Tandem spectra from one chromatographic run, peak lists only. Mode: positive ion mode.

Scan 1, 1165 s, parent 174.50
65.038	142
66.040	61
93.034	55
105.068	44
121.027	232
122.029	71
133.065	44
135.044	102
149.022	999
150.025	263
151.028	44
158.098	45
158.153	278
162.117	41
163.037	51

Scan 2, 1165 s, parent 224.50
65.037	51
121.028	122
149.022	999
150.026	130
159.063	48
205.157	100
219.172	46
220.181	44

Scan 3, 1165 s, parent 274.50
121.029	64
149.022	999
150.026	269
205.085	84

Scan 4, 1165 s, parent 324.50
59.060	75
69.070	82
81.069	60
91.055	67
119.086	62
121.101	67
131.086	78
133.101	66
145.102	56
147.081	102
149.024	161
175.111	56
205.086	60
227.203	79
279.234	101
283.262	68
297.242	76
301.143	623
302.144	141
303.232	227
304.234	57
304.304	168
305.244	186
307.258	107
317.116	999
318.118	282
319.114	178
321.242	187

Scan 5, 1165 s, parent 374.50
88.075	156
106.088	298
112.896	132
129.018	284
129.055	156
149.024	758
163.074	435
185.082	512
227.199	455
259.152	440
273.071	340
281.239	122
299.159	186
301.146	135
350.305	171
351.940	157
355.074	264
355.282	395
356.262	132
356.391	136
359.194	702
360.208	168
361.215	292
361.288	133
363.314	149
368.314	999
369.321	274
371.227	181

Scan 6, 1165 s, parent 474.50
310.309	105
341.019	40
341.304	999
342.308	243
397.310	49
421.271	94
464.311	347
465.315	107

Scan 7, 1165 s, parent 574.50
104.108	87
301.143	153
317.118	249
318.121	66
341.309	81
503.255	265
504.256	99
558.237	121
559.243	44
562.330	999
563.334	419
564.332	211
565.326	87

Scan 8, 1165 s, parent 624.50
221.085	199
281.052	125
284.332	220
341.308	999
342.311	176
343.231	128
355.074	570
356.073	223
357.073	135
487.285	130
542.259	137
544.346	290
545.344	156
546.356	377
558.234	606
562.330	763
563.333	171
565.318	219
583.320	589
584.329	173
601.344	141
610.186	974
611.186	541
612.182	559
613.194	285
614.186	158
616.192	146
621.434	137

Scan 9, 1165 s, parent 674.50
184.074	969
341.021	327
390.296	199
399.171	403
429.098	396
430.091	281
542.257	348
546.358	300
558.234	999
559.240	238
562.322	742
563.328	371
651.382	275
651.478	195
652.414	213
653.415	265
655.396	258
656.377	451
658.387	195
660.495	195
661.454	384
662.273	205
663.429	223
664.445	430
665.434	367
666.347	332
667.415	207
669.365	233

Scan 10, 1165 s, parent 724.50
184.074	779
185.078	65
558.236	99
562.324	128
563.336	42
682.455	91
701.571	45
703.575	999
704.578	522
705.581	153
706.544	42
717.560	40
722.504	98

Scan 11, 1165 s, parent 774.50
184.073	873
185.076	80
558.242	110
562.327	218
563.327	66
739.471	54
754.166	50
754.529	47
755.541	49
756.558	355
757.561	96
758.225	91
758.564	285
759.223	79
759.570	140
760.223	43
760.587	999
761.586	434
762.594	134
764.513	68
766.061	40
766.526	400
767.543	153
768.564	206
769.580	100
770.606	94
772.565	62

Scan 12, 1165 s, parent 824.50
184.075	417
482.333	55
503.252	48
526.301	46
558.236	164
560.247	40
562.328	219
563.335	72
564.337	45
785.461	92
803.543	55
805.575	60
806.578	999
807.579	651
808.573	300
809.583	71
810.581	791
811.577	419
812.591	166
813.577	117
814.520	77
817.638	87
818.518	87
820.522	139
822.544	76

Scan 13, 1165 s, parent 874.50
284.332	105
482.313	75
487.274	62
503.260	97
504.247	62
542.255	65
546.349	254
558.233	375
559.234	129
560.226	110
562.327	861
563.331	200
565.333	66
604.527	60
662.448	68
708.102	62
850.568	176
852.533	72
854.587	999
855.583	420
856.586	177
857.597	95
858.594	113
859.564	82
860.502	123
864.625	68
869.537	59
870.477	82

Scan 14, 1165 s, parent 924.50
284.330	76
482.325	115
503.251	94
504.299	67
542.260	77
546.353	144
558.233	378
559.237	124
560.228	114
562.324	999
563.320	214
564.326	114
601.306	66
602.479	80
627.540	116
680.403	82
768.319	108
902.481	71
906.518	81
907.235	72
908.469	113
909.364	68
911.933	77
919.551	287
920.551	164
921.475	91
921.557	154
922.011	68

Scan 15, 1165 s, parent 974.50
464.309	108
482.324	764
483.329	203
503.254	55
504.308	104
520.276	98
524.386	42
546.374	55
558.236	201
559.244	50
562.329	532
563.338	104
564.334	44
915.887	42
952.683	54
958.475	84
962.197	57
963.648	999
964.650	535
965.649	220
966.663	46
968.721	65

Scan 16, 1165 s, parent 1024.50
284.339	69
482.323	74
520.286	284
524.375	999
525.375	305
526.314	54
542.262	103
546.360	220
547.351	65
548.337	56
558.243	281
560.237	66
562.331	762
563.328	156
564.339	122
899.985	55
1001.619	155
1002.580	58
1003.577	87
1005.701	350
1006.703	178
1007.640	178
1009.645	94
1011.475	77
1012.904	58
1014.669	108
1015.845	52
1017.074	52

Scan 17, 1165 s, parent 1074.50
284.332	122
482.317	134
546.350	94
547.362	77
558.239	294
562.329	999
563.333	223
564.335	95
741.538	94
1050.667	94
1051.908	85
1052.369	121
1052.520	126
1055.557	98
1057.484	107
1061.552	235
1062.507	149
1063.549	76
1065.600	122
1065.656	90
1065.771	131
1066.637	136
1067.799	126
1068.479	108
1069.727	240
1070.720	249
1071.718	145
1072.798	118

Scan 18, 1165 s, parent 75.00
53.004	122
59.050	999
60.051	65
61.035	99
65.040	48
69.045	112
70.067	63
72.046	47

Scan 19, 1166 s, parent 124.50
58.065	275
59.049	152
59.073	89
65.038	999
66.041	50
72.080	56
73.065	76
80.025	105
93.033	184
118.085	356
119.085	44
121.028	823
122.031	63

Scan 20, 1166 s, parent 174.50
65.039	156
73.064	41
91.053	45
93.033	52
107.050	43
121.030	148
121.097	57
122.033	40
135.046	120
135.101	54
149.024	999
150.027	248
156.080	53
158.098	54
158.155	424
162.118	56
163.040	57
163.125	48
170.100	51

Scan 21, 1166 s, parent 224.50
65.038	50
121.029	142
149.024	999
150.027	117
159.066	58
205.161	121
217.110	41
219.175	43

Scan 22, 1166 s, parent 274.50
121.029	45
149.023	999
150.027	134
205.087	69

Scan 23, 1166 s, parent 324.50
91.054	87
119.084	76
131.085	70
133.097	63
139.113	86
147.081	142
149.022	130
149.096	62
227.197	94
264.266	102
279.234	112
285.226	77
297.241	62
300.996	69
301.141	685
302.145	105
303.233	223
304.301	147
305.247	161
306.258	86
307.257	75
309.239	88
317.114	999
318.119	235
319.116	165
319.223	66
321.245	209
322.253	88

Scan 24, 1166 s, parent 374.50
88.075	115
106.085	254
129.017	219
129.055	86
147.081	90
149.022	523
163.075	183
185.077	361
191.083	85
227.198	320
257.073	89
259.157	254
273.066	390
317.115	91
341.091	132
350.301	142
353.200	92
355.099	119
355.277	208
359.196	560
360.200	101
361.215	238
363.220	86
364.293	101
368.312	999
369.233	122
369.318	226
371.243	237

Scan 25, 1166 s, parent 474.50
310.312	89
341.307	999
342.311	251
343.313	47
397.311	51
421.273	83
464.314	324
465.319	129

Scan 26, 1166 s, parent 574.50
104.108	125
301.140	93
317.116	101
341.305	60
503.254	340
504.256	114
505.251	56
524.373	70
558.234	127
559.240	45
562.327	999
563.330	553
564.329	273
565.330	89

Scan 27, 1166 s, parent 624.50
281.049	178
341.303	825
342.303	215
355.069	711
356.071	209
357.066	198
487.277	144
503.249	165
542.267	238
544.338	369
546.349	449
547.358	153
558.232	569
559.235	172
560.234	158
562.325	999
563.334	260
564.323	187
565.320	171
583.325	369
607.405	168
610.189	993
611.185	596
612.175	436
614.195	192
616.193	267
618.194	155
620.285	176

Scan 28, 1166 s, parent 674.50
184.073	656
221.084	176
341.019	260
399.177	163
429.089	496
430.082	163
432.094	158
503.254	177
542.265	256
546.348	237
558.228	996
559.242	327
560.239	280
562.323	999
563.332	461
651.241	143
655.382	173
656.401	157
657.378	238
661.446	203
663.440	326
665.381	276
666.337	290
667.171	144
667.470	218
669.374	153
671.464	203
672.351	174

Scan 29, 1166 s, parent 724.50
184.074	760
185.076	43
558.239	111
559.244	47
562.326	180
563.336	44
682.455	94
685.445	46
703.574	999
704.579	461
705.582	97
708.491	42
713.521	41
718.592	40
722.504	175

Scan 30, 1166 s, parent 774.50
184.073	968
185.075	54
503.265	46
546.356	43
558.232	214
559.241	77
560.243	40
562.321	214
563.334	66
564.325	48
739.459	45
756.549	376
757.559	147
758.216	75
758.568	305
759.575	107
760.220	57
760.586	999
761.590	453
762.581	159
765.540	54
766.529	367
767.054	45
767.534	201
768.559	226
769.589	86
770.129	41
772.576	62

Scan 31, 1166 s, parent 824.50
184.073	354
542.256	47
546.347	55
558.228	165
562.327	278
563.326	57
785.453	45
800.560	79
801.519	58
802.576	47
805.628	44
806.571	999
807.574	481
808.586	224
809.584	42
809.655	40
810.579	703
811.576	375
812.579	234
813.595	98
818.521	60
819.509	57
820.530	134
821.546	77
821.978	55
822.540	112

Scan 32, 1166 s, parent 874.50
284.333	74
503.253	74
542.266	116
546.349	713
547.352	180
558.236	472
559.234	165
560.236	113
562.328	999
563.334	336
564.330	116
565.322	78
599.508	68
676.172	98
806.534	65
850.562	67
852.530	92
854.577	682
855.586	348
856.577	241
858.562	99
859.548	64
861.405	92
864.035	107
868.506	100
869.601	115
870.547	90
872.541	140

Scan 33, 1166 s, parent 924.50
482.323	106
504.304	82
546.354	226
558.231	552
559.232	97
560.235	161
562.318	999
563.328	292
564.322	151
627.531	98
886.286	80
900.612	68
901.638	68
902.011	86
902.453	109
904.484	72
906.036	63
912.885	82
913.670	82
913.933	118
915.925	109
917.983	133
918.645	64
919.533	234
920.544	225
920.596	64
921.995	175
922.536	225

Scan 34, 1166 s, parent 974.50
341.307	65
464.314	94
482.325	796
483.324	233
504.309	103
520.276	89
546.358	97
558.232	160
562.328	391
563.329	94
564.327	43
913.944	48
963.643	999
964.645	563
965.641	212
966.631	70

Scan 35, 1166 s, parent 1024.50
482.325	41
503.249	47
520.285	246
521.276	64
522.268	56
524.371	999
525.374	397
526.373	61
542.264	82
546.351	256
547.357	47
558.231	125
559.226	47
560.248	49
562.324	633
563.329	209
564.326	98
565.315	44
1001.593	98
1002.613	47
1003.573	53
1003.623	41
1005.687	463
1006.679	211
1007.663	84
1017.605	49

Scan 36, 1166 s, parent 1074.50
482.323	109
503.258	100
524.378	108
546.350	253
558.232	267
559.239	79
562.328	999
563.333	355
564.324	144
918.003	77
1050.743	140
1051.669	82
1052.642	74
1059.673	170
1060.676	74
1061.545	254
1062.533	87
1063.535	91
1065.628	300
1066.643	191
1067.546	62
1067.663	158
1069.704	693
1070.735	355
1071.717	154
1071.868	75
1072.082	63
1072.695	66

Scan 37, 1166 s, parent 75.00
53.003	166
58.868	53
59.050	999
60.051	85
60.080	51
69.045	117
70.066	76

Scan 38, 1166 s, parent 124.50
55.054	57
58.064	375
59.049	200
59.070	56
60.045	51
61.031	58
65.038	999
66.041	46
72.080	59
73.064	73
77.037	84
79.053	50
80.024	67
91.056	82
93.031	230
93.059	44
94.064	72
107.057	54
108.073	44
109.007	52
109.075	47
114.090	96
116.057	57
118.085	515
119.087	100
121.027	724
122.033	47
122.099	49

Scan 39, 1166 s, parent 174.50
65.039	119
81.067	49
93.032	46
102.090	55
105.072	56
117.062	73
121.028	229
133.066	43
135.044	127
135.099	55
146.093	59
149.022	999
150.027	226
152.056	46
156.082	49
157.088	51
158.154	346
159.156	43
162.122	62
163.044	64
163.075	49
170.095	97

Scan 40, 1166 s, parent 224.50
65.040	42
121.030	140
149.025	999
150.026	111
205.160	153
219.175	68
220.181	44

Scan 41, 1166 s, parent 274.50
121.028	49
149.022	999
150.026	148
205.086	72

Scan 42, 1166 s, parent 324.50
133.097	65
139.112	113
145.101	79
147.079	163
149.021	172
175.112	71
193.124	73
227.200	112
255.222	64
264.267	111
265.260	66
279.161	80
279.235	83
297.245	91
301.141	541
302.146	156
303.233	281
304.237	89
304.299	142
305.251	228
306.250	68
307.260	110
316.275	65
317.117	999
318.119	208
319.117	153
321.242	227
322.248	70

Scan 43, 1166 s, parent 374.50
88.075	153
106.085	330
129.017	245
133.087	138
149.021	437
163.074	269
164.079	111
185.078	473
227.199	768
259.155	211
273.067	351
299.159	126
310.308	107
315.243	112
341.096	156
349.294	135
350.298	167
355.111	115
355.281	106
359.196	765
360.198	210
361.215	213
364.281	157
365.158	165
368.313	999
369.317	392
371.226	176
371.308	162

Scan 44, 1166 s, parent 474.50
310.311	76
341.306	999
342.309	265
343.313	42
421.272	88
464.314	306
465.320	112

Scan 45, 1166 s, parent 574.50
104.106	145
301.140	43
317.113	75
503.252	390
504.257	151
505.253	79
524.369	87
558.235	121
562.323	955
563.326	999
564.325	311
565.326	110

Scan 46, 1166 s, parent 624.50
221.082	161
266.999	127
281.051	152
341.305	534
342.310	175
343.229	149
355.069	618
356.069	186
359.199	166
503.250	130
542.262	195
543.272	137
544.342	215
545.347	141
546.350	401
547.362	133
558.232	477
559.231	123
562.325	999
563.331	395
565.309	121
583.324	364
610.185	828
611.184	517
612.185	370
613.188	217
614.187	125
620.282	191

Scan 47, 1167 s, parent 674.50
184.073	643
185.075	123
341.016	284
355.070	212
429.090	347
430.096	201
487.280	124
524.372	155
542.261	258
546.358	343
547.376	147
558.235	785
559.238	230
560.237	150
561.239	136
562.329	999
563.325	220
564.333	225
655.393	225
656.388	162
658.382	185
662.413	186
664.414	186
665.444	140
666.338	291
669.349	192
671.440	174
672.507	221

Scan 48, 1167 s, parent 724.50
184.074	852
185.076	63
542.264	55
558.235	208
559.240	61
562.326	282
563.332	97
682.463	91
702.554	41
703.577	999
704.577	581
705.584	145
706.458	41
706.573	45
708.498	45
722.505	159

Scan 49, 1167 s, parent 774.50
184.073	805
185.073	83
482.329	40
546.357	49
558.236	141
562.328	270
563.335	100
739.459	47
749.506	54
753.483	46
756.555	348
757.553	199
758.233	72
758.569	329
759.221	83
759.575	127
760.233	44
760.586	999
761.595	505
762.589	140
766.065	47
766.529	429
767.540	184
768.568	245
769.576	91
770.149	52
770.615	43
772.583	83

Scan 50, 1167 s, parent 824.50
184.073	377
482.326	49
503.254	56
546.354	145
558.235	170
559.236	49
562.324	318
563.330	100
564.336	66
786.457	49
800.544	63
804.546	62
806.569	999
807.572	559
808.565	203
809.583	93
810.569	717
811.580	459
812.600	131
818.513	77
819.540	43
820.523	73
820.619	46
821.563	58
822.550	121

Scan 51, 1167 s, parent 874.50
284.330	50
487.276	56
503.248	96
542.266	77
544.255	49
546.352	612
547.356	240
548.371	75
558.228	345
560.230	47
562.323	999
563.323	317
564.332	152
613.511	84
850.592	77
851.572	83
853.577	45
854.582	494
855.575	258
856.602	138
857.541	93
861.508	45
867.537	145
869.538	130
870.561	104
871.509	71
872.002	52
872.547	58

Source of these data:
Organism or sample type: Homo sapiens
Instrument: TripleTOF 5600+
Run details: material: serum; method: SWATH positive mode; clinical group: NASH without carcinoma
Data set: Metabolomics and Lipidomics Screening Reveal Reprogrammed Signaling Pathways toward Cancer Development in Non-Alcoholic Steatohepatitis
